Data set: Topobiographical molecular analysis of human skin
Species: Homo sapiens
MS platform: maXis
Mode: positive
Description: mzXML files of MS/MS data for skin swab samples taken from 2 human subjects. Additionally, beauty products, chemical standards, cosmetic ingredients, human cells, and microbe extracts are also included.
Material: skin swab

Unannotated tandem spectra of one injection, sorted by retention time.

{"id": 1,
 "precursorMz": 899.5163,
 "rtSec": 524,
 "mz_values": [149.0258, 177.0903, 201.1140, 283.2618, 284.2663, 333.2061, 365.1337, 377.1909, 437.1944, 463.3029, 545.2362, 547.2470, 559.2385, 577.3737, 578.3820, 599.2805, 611.4305, 740.6536, 773.3537, 777.4686, 895.5615, 896.4173, 896.5295, 896.5634, 896.7390, 897.7386, 897.8226, 899.5119],
 "intensity_values": [3, 15, 7, 7, 5, 2, 2, 3, 2, 3, 6, 4, 3, 4, 4, 7, 3, 2, 3, 4, 4, 3, 3, 3, 3, 7, 3, 100]}

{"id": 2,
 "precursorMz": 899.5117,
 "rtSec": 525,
 "mz_values": [106.0392, 119.0467, 129.0535, 164.0736, 175.0125, 177.0896, 178.0919, 273.2022, 283.2616, 377.1944, 463.2992, 523.3167, 545.2355, 546.2350, 557.4221, 559.2308, 577.3668, 599.2874, 643.4447, 745.3280, 746.3292, 777.4712, 895.5544, 895.7193, 896.5709, 896.7391, 897.5627, 899.5110],
 "intensity_values": [3, 3, 3, 3, 5, 8, 4, 3, 10, 4, 3, 6, 10, 3, 4, 3, 3, 4, 5, 3, 3, 8, 6, 3, 7, 9, 6, 100]}

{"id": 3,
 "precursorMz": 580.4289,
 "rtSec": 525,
 "mz_values": [115.1109, 141.1126, 147.1170, 173.1526, 231.1922, 233.1733, 234.1723, 278.2090, 289.2363, 291.2119, 298.7387, 341.2665, 445.3016, 505.3335, 568.9297, 569.4324, 569.9346, 570.9438, 571.4133, 571.9142, 572.4200, 577.4465, 577.5383, 577.9481, 578.3995, 578.4489, 578.9231, 580.4252],
 "intensity_values": [24, 11, 10, 30, 19, 8, 11, 7, 8, 7, 13, 8, 9, 8, 37, 27, 22, 8, 25, 16, 8, 59, 8, 65, 16, 56, 9, 100]}

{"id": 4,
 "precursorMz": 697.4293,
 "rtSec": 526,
 "mz_values": [97.0613, 107.0813, 111.0825, 147.1131, 157.0928, 171.0076, 177.0879, 189.1612, 217.0773, 221.1591, 227.1226, 233.1317, 285.1303, 295.1936, 300.2549, 318.2234, 365.3188, 371.0921, 377.2285, 378.3336, 397.3928, 412.3578, 456.6621, 467.3410, 694.5453, 695.4522, 695.5457, 697.4255],
 "intensity_values": [6, 6, 6, 9, 6, 7, 15, 7, 6, 6, 10, 6, 6, 10, 8, 6, 7, 6, 9, 7, 6, 6, 7, 8, 8, 8, 24, 100]}

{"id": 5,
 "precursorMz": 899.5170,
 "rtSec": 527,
 "mz_values": [105.0314, 123.0406, 175.0168, 177.0904, 178.0920, 201.1093, 283.2614, 284.2615, 337.1575, 365.1334, 427.2788, 441.3006, 442.3024, 447.3424, 448.3484, 461.3295, 545.2375, 555.4385, 559.2461, 577.3703, 587.3912, 645.4165, 777.4670, 896.5508, 896.7394, 897.5540, 897.7319, 899.5129],
 "intensity_values": [7, 9, 12, 14, 9, 6, 8, 6, 7, 16, 7, 12, 7, 10, 6, 6, 6, 5, 6, 6, 6, 5, 7, 5, 12, 6, 14, 100]}

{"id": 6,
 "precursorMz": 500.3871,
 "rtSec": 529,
 "mz_values": [107.0814, 109.0655, 123.0782, 127.0781, 135.0896, 169.1160, 175.0144, 175.0633, 176.0183, 177.0194, 177.0907, 178.0978, 179.1046, 193.0231, 199.1635, 217.1922, 233.1469, 241.1962, 261.2238, 263.2350, 281.2495, 315.1681, 316.1707, 401.2347, 455.3244, 456.3306, 481.4160, 498.8744],
 "intensity_values": [2, 2, 2, 2, 2, 2, 100, 2, 4, 2, 9, 3, 2, 5, 2, 2, 2, 3, 3, 2, 2, 51, 7, 3, 12, 5, 4, 3]}

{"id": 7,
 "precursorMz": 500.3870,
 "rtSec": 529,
 "mz_values": [141.1634, 175.0141, 176.0182, 193.0275, 315.1693, 316.1721, 447.2596, 455.3243, 456.3307, 461.2935, 463.2914],
 "intensity_values": [4, 100, 10, 7, 31, 14, 3, 17, 5, 2, 3]}

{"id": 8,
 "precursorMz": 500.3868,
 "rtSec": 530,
 "mz_values": [175.0147, 176.0171, 177.0197, 177.0896, 193.0237, 315.1701, 316.1745, 455.3252, 456.3307],
 "intensity_values": [100, 5, 2, 4, 6, 28, 6, 12, 4]}

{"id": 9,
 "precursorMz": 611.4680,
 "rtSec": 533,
 "mz_values": [115.1106, 135.0780, 173.1513, 185.1332, 201.1630, 214.1521, 231.1888, 241.1937, 243.1757, 273.1665, 277.2151, 285.2178, 289.2373, 295.2229, 301.2150, 309.2742, 359.2616, 423.3604, 424.3619, 425.3658, 426.3649, 559.4644, 593.4345, 600.4276, 608.4209, 608.9486, 609.4244, 609.9458],
 "intensity_values": [5, 4, 9, 6, 5, 16, 8, 8, 6, 5, 8, 10, 4, 9, 7, 4, 4, 100, 37, 6, 4, 4, 4, 5, 47, 5, 23, 4]}

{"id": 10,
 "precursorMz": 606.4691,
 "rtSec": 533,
 "mz_values": [115.1101, 117.0895, 130.0584, 173.1525, 215.1276, 231.1917, 269.7153, 270.2190, 281.1716, 298.7383, 327.2498, 327.7575, 328.2549, 423.3591, 495.2912, 496.2955, 586.4392, 587.4410, 589.4043, 590.3886, 597.9561, 598.4566, 598.9514, 600.4297, 600.9394, 603.4659, 604.4702, 606.4670],
 "intensity_values": [7, 6, 5, 11, 9, 6, 6, 7, 6, 6, 13, 5, 8, 12, 43, 16, 15, 5, 7, 4, 35, 19, 8, 13, 5, 20, 11, 100]}

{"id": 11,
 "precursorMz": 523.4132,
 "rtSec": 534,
 "mz_values": [98.9841, 105.0400, 124.9950, 145.1214, 155.1775, 175.0165, 187.0360, 193.1607, 207.1777, 209.1203, 235.1638, 239.1330, 243.0972, 244.1031, 245.0954, 253.1805, 283.2594, 299.1534, 327.1896, 383.2527, 384.2604, 385.2625, 393.3092, 478.3021, 479.3170, 480.3138, 521.2139, 523.4083],
 "intensity_values": [7, 3, 3, 22, 3, 5, 3, 3, 3, 3, 4, 3, 65, 7, 5, 3, 4, 3, 3, 100, 20, 6, 3, 5, 7, 3, 16, 63]}

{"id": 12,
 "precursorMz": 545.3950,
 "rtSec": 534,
 "mz_values": [125.0912, 133.0844, 153.1237, 171.1334, 173.1602, 175.0114, 178.0937, 185.1121, 194.1207, 198.1188, 209.1196, 221.1088, 247.0764, 255.1446, 264.2626, 265.0743, 284.2614, 300.2824, 364.3124, 405.2362, 406.2227, 429.3154, 475.3304, 477.3106, 478.3091, 508.3845, 543.3965, 545.3911],
 "intensity_values": [3, 2, 2, 2, 2, 3, 2, 8, 3, 2, 2, 2, 4, 2, 2, 5, 2, 3, 2, 7, 3, 3, 2, 9, 3, 2, 4, 100]}

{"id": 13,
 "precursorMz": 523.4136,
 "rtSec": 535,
 "mz_values": [98.9835, 124.9976, 131.1058, 145.1208, 146.1256, 155.1775, 169.0213, 187.0342, 197.1127, 239.1359, 243.0977, 244.1002, 383.2539, 384.2570, 385.2589, 479.3174, 521.2130, 523.4109],
 "intensity_values": [8, 2, 3, 25, 3, 3, 2, 4, 2, 3, 68, 8, 100, 28, 3, 3, 13, 74]}

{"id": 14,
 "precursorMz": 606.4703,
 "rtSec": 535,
 "mz_values": [99.0794, 115.1107, 117.0891, 173.1522, 174.1594, 175.1324, 214.1561, 231.1939, 233.1759, 243.1753, 269.7181, 272.1968, 289.2334, 298.7344, 299.2377, 309.2214, 328.2578, 356.7860, 493.2750, 597.9534, 598.4554, 598.9545, 599.4545, 600.4317, 600.9337, 601.4390, 603.4654, 606.4666],
 "intensity_values": [2, 6, 4, 14, 2, 3, 2, 5, 3, 2, 5, 2, 2, 3, 3, 2, 3, 2, 2, 22, 12, 9, 2, 5, 6, 2, 3, 100]}

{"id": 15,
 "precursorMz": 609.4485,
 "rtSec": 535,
 "mz_values": [115.1121, 117.0901, 173.1522, 175.1329, 231.1932, 233.1727, 243.1742, 269.7182, 272.1955, 277.2154, 298.7384, 299.2370, 311.2205, 327.7603, 477.3047, 577.4841, 597.9536, 598.4561, 598.9566, 599.4537, 600.4322, 600.9310, 601.4335, 606.4670, 606.9680, 607.4171, 607.4686, 609.4451],
 "intensity_values": [9, 10, 21, 6, 8, 5, 4, 5, 5, 5, 6, 4, 4, 4, 4, 5, 21, 33, 6, 4, 16, 15, 8, 84, 83, 59, 34, 100]}

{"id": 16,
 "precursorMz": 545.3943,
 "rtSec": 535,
 "mz_values": [129.0671, 175.0115, 185.0143, 185.0819, 185.1128, 186.1166, 187.1215, 196.1453, 197.1267, 217.1506, 247.0734, 251.0676, 265.0820, 266.0776, 291.1985, 304.1223, 309.2788, 315.1666, 358.2587, 385.2679, 405.2374, 406.2722, 455.3249, 477.3017, 504.8336, 511.4035, 538.4540, 545.3924],
 "intensity_values": [2, 4, 2, 2, 9, 4, 3, 3, 2, 3, 3, 3, 14, 4, 2, 2, 2, 2, 2, 2, 3, 3, 2, 7, 3, 2, 2, 100]}

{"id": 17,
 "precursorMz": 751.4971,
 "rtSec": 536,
 "mz_values": [152.0702, 165.1578, 175.0133, 181.0497, 219.0591, 226.9547, 235.0706, 243.1732, 270.1874, 273.1644, 281.1927, 284.7243, 311.2919, 330.2986, 337.1009, 379.3205, 401.2273, 402.2149, 407.3629, 408.2462, 441.2109, 461.2537, 747.6512, 748.5489, 748.6533, 749.5244, 749.5779, 751.4941],
 "intensity_values": [4, 4, 5, 4, 4, 4, 4, 4, 4, 5, 4, 4, 11, 4, 18, 4, 4, 5, 7, 4, 8, 4, 4, 4, 5, 4, 8, 100]}

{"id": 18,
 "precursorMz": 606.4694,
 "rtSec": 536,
 "mz_values": [115.1099, 117.0886, 173.1534, 225.0736, 231.1935, 233.1736, 235.1701, 241.1942, 269.7161, 270.2178, 272.1897, 289.2395, 301.2149, 327.7577, 417.7979, 482.8634, 493.2812, 494.2854, 545.3814, 546.3856, 563.3778, 597.9547, 598.4561, 598.9530, 599.4545, 600.4328, 600.9307, 606.4681],
 "intensity_values": [6, 5, 17, 4, 4, 5, 2, 2, 3, 2, 2, 2, 2, 3, 2, 2, 4, 3, 3, 2, 2, 24, 18, 10, 4, 7, 8, 100]}

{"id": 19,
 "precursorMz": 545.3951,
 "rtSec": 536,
 "mz_values": [97.1025, 117.0895, 138.9715, 145.0650, 147.1123, 167.1028, 179.1048, 185.1136, 186.1192, 195.1360, 228.1319, 229.1751, 247.0672, 265.0793, 265.2819, 291.1918, 323.1438, 369.3516, 372.8471, 405.2365, 406.2414, 477.3051, 478.3131, 479.3008, 488.4892, 507.4031, 543.3821, 545.3940],
 "intensity_values": [1, 1, 1, 1, 1, 2, 1, 15, 1, 1, 2, 1, 1, 8, 1, 1, 1, 1, 1, 4, 2, 4, 2, 2, 1, 2, 2, 100]}

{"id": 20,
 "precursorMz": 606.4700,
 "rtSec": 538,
 "mz_values": [115.1109, 117.0897, 173.1514, 175.1284, 207.0622, 214.1531, 225.0748, 226.0775, 227.0756, 231.1942, 233.1705, 269.7189, 272.2009, 298.7389, 433.2556, 434.2522, 493.2764, 545.3782, 546.3757, 597.9524, 598.4551, 598.9565, 599.4551, 599.9557, 600.4256, 600.9361, 603.4338, 606.4679],
 "intensity_values": [10, 5, 11, 3, 8, 4, 17, 7, 3, 5, 7, 6, 3, 5, 3, 4, 11, 17, 6, 24, 22, 6, 3, 4, 8, 7, 6, 100]}

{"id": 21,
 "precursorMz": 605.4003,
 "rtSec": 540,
 "mz_values": [115.1116, 117.0920, 133.0638, 139.1098, 173.1528, 174.1515, 193.1276, 203.1597, 207.0633, 214.1570, 231.1971, 233.1783, 243.1817, 256.2043, 261.1049, 261.2013, 273.2056, 289.2278, 327.7633, 347.2139, 347.2661, 365.1404, 413.2765, 598.4580, 600.4272, 602.4286, 603.4408, 605.4009],
 "intensity_values": [11, 18, 11, 9, 26, 9, 9, 9, 16, 19, 20, 18, 14, 10, 11, 10, 9, 14, 16, 9, 9, 10, 14, 12, 9, 26, 26, 100]}

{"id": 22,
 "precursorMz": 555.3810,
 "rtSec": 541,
 "mz_values": [105.0322, 109.0613, 123.0419, 131.0805, 171.1413, 177.0894, 177.1306, 178.0928, 179.0956, 206.0946, 301.1823, 303.1591, 415.2191, 473.3170, 553.3292, 553.8699, 555.3875],
 "intensity_values": [18, 2, 2, 2, 2, 100, 2, 14, 2, 2, 2, 2, 3, 2, 2, 3, 3]}

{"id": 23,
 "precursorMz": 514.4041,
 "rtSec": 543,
 "mz_values": [105.0317, 109.0642, 125.1335, 155.1057, 157.1826, 175.0149, 175.0543, 176.0175, 177.0891, 181.0490, 193.0238, 194.0210, 195.1374, 199.0607, 200.0629, 255.1209, 256.1266, 311.1913, 315.1732, 316.1736, 324.2929, 329.1867, 377.1960, 469.3400, 476.9008, 477.3158, 497.3551, 511.3944],
 "intensity_values": [5, 9, 5, 6, 5, 100, 5, 7, 46, 11, 9, 5, 8, 10, 5, 41, 8, 5, 12, 9, 5, 16, 6, 23, 5, 11, 5, 8]}

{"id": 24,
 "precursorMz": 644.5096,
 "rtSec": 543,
 "mz_values": [161.0551, 174.1513, 175.1344, 184.1553, 201.1075, 214.1542, 233.1750, 253.0688, 254.0712, 262.9070, 289.2358, 295.1902, 309.2784, 337.1008, 383.2005, 395.3622, 507.4204, 508.4023, 607.4454, 625.5710, 637.4625, 640.9401, 641.4048, 641.4401, 641.4558, 642.4449, 642.4847, 644.5048],
 "intensity_values": [11, 17, 12, 11, 17, 12, 10, 26, 11, 13, 10, 10, 18, 12, 12, 12, 23, 13, 11, 11, 10, 11, 11, 10, 13, 18, 12, 100]}

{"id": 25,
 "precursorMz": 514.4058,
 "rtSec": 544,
 "mz_values": [105.0300, 109.0660, 121.1054, 125.0566, 153.0509, 156.1796, 157.0056, 159.0725, 175.0139, 177.0897, 178.0882, 181.0477, 182.0550, 193.0237, 199.0606, 200.0600, 255.1191, 256.1255, 311.1828, 315.1695, 316.1768, 329.1847, 367.2455, 377.1957, 469.3435, 470.3427, 477.3047, 497.3858],
 "intensity_values": [5, 5, 6, 5, 6, 5, 5, 5, 100, 25, 7, 33, 12, 11, 18, 8, 72, 15, 9, 27, 6, 21, 7, 7, 18, 6, 9, 5]}

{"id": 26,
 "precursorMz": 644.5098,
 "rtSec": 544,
 "mz_values": [111.0803, 117.0899, 163.0725, 173.1497, 175.1293, 181.0448, 185.1277, 207.0661, 235.0540, 243.1730, 247.8426, 253.0699, 254.0761, 271.0806, 272.1960, 309.2296, 313.2662, 325.3165, 340.2399, 383.2035, 495.3283, 496.3241, 507.3993, 589.4916, 640.9412, 641.4068, 641.4511, 644.5047],
 "intensity_values": [19, 12, 18, 17, 17, 13, 12, 15, 13, 19, 13, 66, 20, 42, 17, 19, 14, 12, 12, 22, 28, 12, 24, 12, 30, 15, 12, 100]}

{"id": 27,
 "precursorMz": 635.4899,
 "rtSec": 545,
 "mz_values": [115.1109, 117.0888, 141.1108, 173.1519, 174.1551, 175.1311, 177.0855, 223.1757, 233.1713, 269.7183, 283.2625, 298.7344, 311.2180, 327.7597, 356.7810, 619.4665, 626.9745, 627.4738, 627.9772, 629.4621, 629.9497, 632.4309, 632.4812, 632.5833, 633.4308, 633.4955, 633.5888, 635.4871],
 "intensity_values": [5, 2, 3, 8, 2, 3, 2, 2, 4, 3, 5, 4, 3, 2, 3, 2, 21, 11, 4, 3, 5, 2, 2, 5, 4, 2, 4, 100]}

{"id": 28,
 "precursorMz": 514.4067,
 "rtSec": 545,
 "mz_values": [105.0336, 109.0639, 125.0578, 153.0541, 175.0138, 176.0220, 177.0881, 178.0949, 181.0485, 182.0493, 193.0280, 194.0264, 199.0577, 200.0607, 255.1213, 256.1222, 311.1804, 312.1862, 315.1670, 316.1711, 329.1838, 330.1879, 367.2455, 469.3387, 470.3508, 477.3114, 497.3933, 498.3678],
 "intensity_values": [13, 20, 4, 6, 100, 6, 35, 7, 28, 6, 6, 5, 40, 6, 50, 17, 17, 6, 21, 5, 14, 6, 11, 19, 11, 8, 6, 7]}

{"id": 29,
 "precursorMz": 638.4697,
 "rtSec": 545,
 "mz_values": [115.1113, 117.0886, 141.1100, 163.0692, 173.1521, 174.1538, 175.1291, 214.1549, 231.1911, 243.1699, 269.7153, 271.0833, 272.1924, 289.2352, 356.7772, 369.2607, 385.8000, 387.2582, 495.3265, 626.9735, 627.4736, 627.9781, 629.4565, 629.9561, 635.4877, 635.9897, 636.4886, 638.4678],
 "intensity_values": [14, 6, 5, 4, 14, 6, 4, 7, 11, 6, 9, 5, 5, 4, 5, 6, 5, 5, 5, 28, 23, 10, 6, 8, 82, 97, 71, 100]}

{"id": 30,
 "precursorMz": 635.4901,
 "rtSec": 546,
 "mz_values": [115.0740, 115.1105, 117.0893, 173.1517, 175.1300, 231.1950, 233.1726, 241.1960, 269.7189, 283.2633, 284.2661, 301.2134, 301.7196, 328.2620, 356.7834, 472.8704, 596.4654, 626.9725, 627.4765, 627.9766, 628.4750, 628.9901, 629.4524, 629.9493, 632.5786, 633.4290, 633.5713, 635.4871],
 "intensity_values": [2, 5, 5, 9, 4, 4, 4, 2, 4, 8, 6, 2, 2, 2, 2, 2, 2, 18, 15, 10, 2, 2, 6, 4, 4, 4, 4, 100]}
